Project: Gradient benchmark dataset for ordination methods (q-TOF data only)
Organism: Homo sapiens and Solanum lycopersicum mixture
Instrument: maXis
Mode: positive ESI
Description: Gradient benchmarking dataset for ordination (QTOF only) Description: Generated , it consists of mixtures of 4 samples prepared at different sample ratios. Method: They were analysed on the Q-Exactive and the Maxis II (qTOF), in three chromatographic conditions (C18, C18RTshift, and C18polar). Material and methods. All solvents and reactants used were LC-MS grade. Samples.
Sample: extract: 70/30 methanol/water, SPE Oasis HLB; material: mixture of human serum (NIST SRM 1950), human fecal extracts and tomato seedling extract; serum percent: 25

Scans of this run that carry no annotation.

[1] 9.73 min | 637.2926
m/z 91.055;10  119.088;13  141.069;16  147.116;118  159.078;11  163.016;29  175.016;13  189.164;18  227.044;15  239.047;58  240.053;19  260.992;22  295.108;40  296.114;14  313.124;12  335.258;21  337.024;501  338.028;52  339.034;11  351.180;11  393.086;520  394.092;92  395.095;13  449.152;13  469.118;116  470.122;27  525.180;487  526.185;125  527.188;24  581.243;999  582.247;354  583.250;56

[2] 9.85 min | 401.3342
m/z 105.069;27  109.062;92  115.960;45  121.066;48  123.040;20  126.966;28  136.052;26  137.059;999  138.062;79  149.980;21  151.072;40  151.149;27  154.999;26  162.069;21  163.074;134  169.024;25  173.009;20  177.089;335  178.095;23  183.119;21  190.979;22  191.107;115  193.049;23  234.993;26  235.028;26  246.919;25  247.934;70  287.948;23  290.925;23  333.953;22  337.207;26  353.965;24  355.966;22  373.962;37  375.952;26  383.151;26

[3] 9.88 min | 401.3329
m/z 109.063;56  110.067;12  121.064;32  137.059;999  138.062;86  149.094;28  151.075;37  163.074;116  164.077;12  177.090;295  178.092;30  191.106;112  192.110;18

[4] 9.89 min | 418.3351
m/z 95.084;37  108.055;20  109.066;22  109.100;62  110.064;19  121.062;40  123.042;21  123.117;36  124.050;22  136.051;306  137.058;736  138.065;376  139.072;28  149.057;27  149.095;33  150.067;138  151.070;38  161.060;38  161.094;23  163.073;85  175.074;116  177.090;999  178.093;142  189.089;52  191.106;93  192.111;26  204.117;26  205.116;29  206.128;26  217.123;26  245.157;21  331.217;22  344.265;22  400.332;798  401.337;217  402.337;39

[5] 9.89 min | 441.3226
m/z 109.097;38  121.101;32  123.079;31  135.111;30  137.063;47  139.080;32  158.033;999  159.036;90  160.042;100  165.088;85  167.144;32  173.983;30  176.045;37  177.086;47  177.162;32  180.071;30  182.061;33  189.162;65  199.073;250  200.084;30  201.166;32  223.093;57  237.116;44  253.068;31  261.018;33  302.154;35  303.259;32  305.280;670  306.283;233  313.145;36  331.214;33  422.307;50

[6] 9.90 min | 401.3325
m/z 109.063;46  111.115;11  121.063;18  137.058;999  138.062;80  149.096;27  151.074;38  163.074;122  164.078;13  177.090;313  178.093;36  191.106;123  192.109;14

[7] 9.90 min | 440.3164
m/z 137.061;22  158.033;999  159.037;156  160.048;112  165.091;25  199.071;102  201.081;21  241.118;21  303.261;23  305.281;607  306.286;122  307.287;22  422.317;46  438.194;34

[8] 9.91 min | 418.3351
m/z 95.081;18  107.048;17  108.055;16  109.064;20  109.101;37  123.043;17  123.115;24  136.051;276  137.058;757  137.132;31  138.066;342  139.070;25  149.059;33  149.095;37  150.068;101  151.073;43  153.053;16  159.079;21  161.059;62  163.074;108  164.080;16  175.075;71  177.090;999  178.094;127  179.098;18  189.089;40  191.106;103  192.115;42  203.104;17  204.112;16  206.130;24  217.123;44  262.191;19  400.333;921  401.338;235  402.341;39

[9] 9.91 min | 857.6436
m/z 283.017;12  305.282;13  440.326;915  441.332;999  442.335;178  443.340;13  574.363;11  598.426;17

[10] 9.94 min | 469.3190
m/z 187.036;999  188.039;120  205.048;15  213.088;19

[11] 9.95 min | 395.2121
m/z 116.973;278  130.999;242  134.992;93  143.001;125  144.998;94  145.014;149  148.963;115  150.960;141  153.020;129  156.975;93  157.016;167  158.995;108  160.973;85  161.009;155  167.032;84  170.993;200  171.032;130  173.011;318  174.989;999  176.985;269  177.002;285  179.003;76  181.052;191  184.986;234  185.010;237  185.047;86  187.023;110  189.004;816  191.001;289  195.063;86  199.027;245  201.000;82  203.015;126  205.017;109  213.039;131  313.166;82

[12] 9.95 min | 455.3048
m/z 85.025;54  95.083;36  107.086;30  121.101;50  137.057;33  163.066;43  165.091;50  167.034;43  173.020;999  174.025;51  177.089;36  181.077;32  219.133;39  237.108;68  239.160;31  353.976;28  397.326;40  409.163;32

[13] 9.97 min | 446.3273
m/z 93.064;41  105.066;28  109.100;29  123.079;80  149.096;57  150.065;120  151.074;999  152.077;145  153.093;38  159.120;42  163.075;38  163.110;70  164.085;35  165.090;681  166.094;80  167.066;32  173.097;31  175.113;47  176.087;28  177.091;225  178.092;37  187.109;43  189.090;80  189.129;30  191.105;366  192.110;37  203.109;76  203.140;50  205.120;202  206.123;39  213.127;32  219.136;44  231.139;43  400.333;70  428.327;60  429.323;39

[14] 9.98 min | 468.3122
m/z 107.086;50  119.082;61  147.117;57  155.108;72  161.134;103  172.047;73  187.035;999  187.150;45  188.038;147  188.068;47  193.078;47  209.081;87  213.087;40  227.177;42  244.874;41  299.349;39  319.256;84  410.330;40

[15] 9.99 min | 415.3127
m/z 95.046;48  107.085;46  109.100;48  119.085;61  121.101;83  131.082;74  133.101;103  135.118;60  137.058;74  145.101;61  147.115;246  150.137;58  151.073;114  157.101;355  159.117;292  161.131;75  171.115;104  173.121;51  175.110;175  176.117;48  185.128;70  188.122;42  197.132;99  199.153;47  211.149;137  225.162;104  238.170;47  253.194;999  254.198;153  255.208;66  271.204;601  272.209;158  273.220;42  284.247;80  331.211;98  413.318;87

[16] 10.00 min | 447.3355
m/z 95.086;26  123.075;30  137.098;39  139.078;24  149.093;101  150.067;47  151.074;999  152.079;83  159.115;18  161.095;27  163.111;31  164.082;31  165.089;294  166.091;45  173.091;23  175.109;34  176.078;21  176.117;22  177.089;136  187.113;23  189.125;30  190.092;33  191.106;422  192.109;30  193.081;22  203.102;44  205.121;139  217.121;42  219.137;59  231.136;23  247.171;24  400.331;22  427.358;19  428.324;19  429.331;19  447.336;21

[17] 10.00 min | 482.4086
m/z 85.025;324  105.072;313  109.101;327  187.036;999  202.059;274  227.085;288  237.114;363  309.155;292  315.088;274  319.260;284  353.265;341  480.356;338

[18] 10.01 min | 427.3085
m/z 93.067;86  95.083;73  105.069;122  107.085;153  109.099;166  119.088;72  121.100;118  123.114;89  133.097;99  135.117;120  147.115;66  149.096;419  149.130;111  151.074;999  152.080;128  163.150;83  165.091;462  166.089;101  173.132;80  175.108;72  176.082;77  189.020;67  189.161;179  190.092;81  191.105;546  191.177;205  192.108;194  199.147;107  203.112;80  203.181;131  205.120;102  215.177;97  217.120;64  221.118;95  231.132;118  409.345;72

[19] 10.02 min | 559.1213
m/z 93.071;500  223.062;586  227.041;438  285.003;601  319.241;423  357.071;999  373.093;413  557.396;510

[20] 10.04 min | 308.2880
m/z 91.052;238  94.065;246  95.084;280  98.058;357  99.058;190  109.102;323  112.077;377  114.126;246  126.083;255  133.100;311  140.106;632  152.105;467  161.131;292  196.167;297  210.188;214  218.866;292  252.232;999

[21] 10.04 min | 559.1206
m/z 173.024;237  173.134;268  207.034;251  210.131;232  218.999;212  223.064;999  225.046;673  226.042;414  227.045;502  228.036;342  254.203;218  285.011;477  287.006;604  288.010;254  299.004;268  299.062;676  300.060;588  301.061;582  302.063;284  355.071;224  356.068;284  357.070;701  358.063;569  362.024;243  557.393;301

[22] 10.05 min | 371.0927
m/z 130.999;68  167.055;207  226.048;51  228.035;44  229.004;46  267.001;420  267.997;113  268.979;389  269.977;151  281.049;154  283.030;234  284.036;46  285.008;999  286.004;240  286.984;55  287.009;137  299.061;546  300.061;135  303.027;81  304.027;65  320.193;68

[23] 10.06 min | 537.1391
m/z 95.081;56  133.098;48  151.072;71  161.135;51  167.057;66  191.109;58  223.062;721  224.066;105  225.044;916  226.044;134  227.034;70  267.001;305  268.003;51  268.985;50  281.050;121  282.279;71  285.010;779  286.015;325  287.013;130  299.060;802  300.065;179  301.060;90  303.016;174  311.295;79  355.069;767  356.069;323  357.062;75  359.028;68  371.092;71  373.074;56  373.099;90  463.263;60  464.290;76  476.260;144  507.303;53  535.267;999

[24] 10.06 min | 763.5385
m/z 135.115;38  147.121;50  165.087;26  184.038;53  184.072;999  185.074;183  185.130;38  186.078;65  187.145;24  210.133;29  213.168;40  227.139;29  245.154;34  309.220;31  309.258;310  310.259;78  319.246;33  335.256;29  337.252;164  338.237;31  338.264;53  355.197;25  355.264;622  356.267;266  357.217;37  357.279;71  372.163;41  373.273;190  374.279;85  391.285;45  426.219;24  426.243;31  457.258;40  746.538;27  763.531;41

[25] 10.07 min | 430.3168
m/z 93.070;32  95.087;34  103.051;150  107.052;44  107.081;44  109.099;62  120.079;999  121.085;84  122.107;52  131.044;39  135.119;48  149.063;52  149.094;160  150.106;41  150.122;35  151.074;40  165.091;35  166.086;411  167.091;80  216.140;32  355.264;32

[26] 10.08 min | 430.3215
m/z 93.070;22  103.052;53  104.055;17  109.100;17  110.103;24  120.079;999  121.084;122  131.046;26  135.118;29  136.120;22  144.077;17  149.059;52  149.098;62  151.075;43  152.078;22  161.061;17  165.092;38  166.084;267  168.100;20  179.099;22  189.002;21  192.986;16  427.355;19  428.333;29

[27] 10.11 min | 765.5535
m/z 81.068;50  120.961;60  125.093;49  139.012;49  149.134;57  163.150;50  173.132;81  184.071;109  186.076;97  215.178;77  228.146;62  235.168;91  245.149;91  253.169;48  255.171;55  258.231;50  263.163;46  267.216;48  309.257;336  310.261;99  321.255;47  337.256;265  338.253;63  339.266;70  355.265;749  356.265;293  357.277;999  358.278;143  373.274;478  374.282;127  375.937;46  381.271;46  391.289;145  426.243;94  729.520;79  729.558;84

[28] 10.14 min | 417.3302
m/z 99.029;32  105.067;42  107.073;46  133.098;29  135.113;52  137.039;34  137.058;144  145.101;80  147.110;138  151.109;35  159.081;41  159.115;170  161.132;786  162.132;117  163.075;96  165.133;33  173.132;68  174.131;37  175.147;30  176.987;30  177.089;148  177.160;29  178.095;37  189.162;38  191.106;102  199.142;46  200.040;40  213.160;34  255.122;29  255.211;946  256.213;100  273.222;999  274.226;192

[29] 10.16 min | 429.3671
m/z 93.070;31  120.072;40  121.100;49  133.101;43  149.095;999  150.097;187  151.074;202  165.090;234  166.091;58  177.086;54  189.125;88  205.117;31  209.075;40  209.096;32  237.106;40  339.219;42  427.306;33  427.349;57

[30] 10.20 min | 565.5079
m/z 81.068;60  93.069;50  95.083;57  97.099;92  107.084;161  109.099;161  111.115;75  121.100;231  123.118;52  125.095;117  125.132;46  135.116;438  136.120;59  137.130;69  139.109;138  149.131;287  151.147;96  153.127;117  163.148;213  167.140;69  171.140;43  177.162;202  181.158;72  185.155;43  191.179;168  195.173;90  199.165;51  205.196;95  209.189;122  223.205;44  247.241;684  248.243;102  265.252;999  266.255;197  283.264;89  529.504;82

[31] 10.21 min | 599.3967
m/z 95.082;25  97.064;54  113.095;547  114.093;22  119.084;21  138.057;34  139.029;16  147.079;48  155.106;999  156.109;119  157.088;20  157.111;18  165.083;24  169.100;19  171.115;17  183.120;16  184.123;20  186.075;18  186.134;18  195.113;20  197.127;24  207.098;17  209.130;27  213.123;19  221.154;24  283.262;26  311.297;21  313.179;22  321.203;37  339.219;76  362.218;16  558.007;30  596.555;34  597.430;18  597.539;25  597.611;21

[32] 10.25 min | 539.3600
m/z 142.023;54  177.089;30  208.936;17  219.070;17  225.040;28  240.038;18  243.033;24  253.068;17  256.263;110  281.046;20  281.301;21  282.283;54  283.263;22  284.293;30  285.292;20  299.056;42  311.296;64  312.306;30  379.160;36  381.170;17  395.096;18  395.150;18  395.174;19  395.254;999  396.151;24  396.257;216  397.265;70  399.188;63  510.302;17  536.270;45  537.174;23  537.276;60  537.401;34

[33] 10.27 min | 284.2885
m/z 88.071;321  91.051;147  92.057;120  93.068;753  95.085;574  97.060;463  97.100;350  102.090;322  104.056;107  105.039;123  105.072;293  107.083;999  109.098;579  111.080;385  114.088;142  116.104;366  121.101;724  122.103;170  123.111;347  125.092;133  130.119;148  130.986;119  135.116;816  139.113;377  149.132;284  158.155;121  163.147;333  167.142;157  172.168;111  177.165;271  203.886;165  205.195;134  210.883;137  214.212;110  228.887;150  247.236;177

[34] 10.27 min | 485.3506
m/z 85.027;135  133.104;189  179.069;132  195.888;203  197.080;176  201.978;139  202.060;147  203.068;320  209.076;176  215.187;134  227.106;189  263.163;172  265.111;145  267.116;145  319.257;218  321.212;145  325.154;147  339.220;428  453.330;177  467.357;144  482.344;252  482.367;363  483.344;877  483.376;999

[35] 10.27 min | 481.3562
m/z 95.086;462  140.067;526  142.976;602  151.003;450  153.992;654  159.022;473  160.069;468  161.947;585  166.088;491  171.008;462  183.052;531  189.094;462  193.886;648  203.064;596  208.861;508  210.881;561  211.090;468  229.899;590  237.111;520  240.901;742  242.930;631  251.121;608  262.904;473  298.948;742  304.900;555  306.963;590  316.924;479  317.239;695  319.235;654  319.263;999  345.994;468  382.000;643

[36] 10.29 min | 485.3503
m/z 120.082;39  123.042;63  125.093;55  165.048;40  203.066;52  205.081;38  209.080;86  216.083;43  223.097;38  237.109;69  339.231;45  453.323;52  466.222;36  467.340;56  482.366;237  483.250;42  483.349;999

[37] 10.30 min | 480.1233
m/z 83.079;583  137.090;506  144.098;525  155.987;595  165.087;999  171.965;500  181.002;544  188.997;583  209.074;679  244.888;608  249.108;525  282.138;615  325.127;538  334.010;506  338.262;544  383.047;647  477.343;557

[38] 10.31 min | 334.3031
m/z 79.050;229  84.079;334  91.054;720  93.069;279  95.082;970  98.059;812  107.083;589  109.062;386  109.100;778  110.058;358  112.072;470  116.058;224  121.097;379  126.094;250  128.981;224  131.080;384  135.080;683  135.114;323  137.126;300  142.122;263  145.100;394  151.111;999  154.122;544  165.126;250  166.121;400  177.163;313  182.155;389  196.172;688  201.130;234  204.113;250  208.167;336  218.866;239  236.880;237  252.237;224  278.251;468  306.312;258

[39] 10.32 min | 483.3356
m/z 93.070;76  124.050;75  136.967;71  155.987;99  161.133;69  179.034;69  187.078;82  196.032;69  209.076;170  225.037;77  228.236;129  237.104;73  242.918;67  252.928;69  284.263;82  288.940;104  331.194;78  339.219;259  481.295;86  481.367;999

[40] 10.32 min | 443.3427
m/z 107.084;80  109.100;90  135.114;57  137.097;90  147.045;57  147.118;95  149.093;118  163.111;126  163.149;137  165.090;999  166.095;122  175.148;79  177.091;144  177.165;94  182.152;55  185.137;120  187.084;91  189.087;58  189.125;114  190.101;69  191.107;196  197.083;81  202.098;81  204.113;57  205.118;178  221.123;75  231.109;55  231.146;79  248.147;57  339.228;120  441.244;55
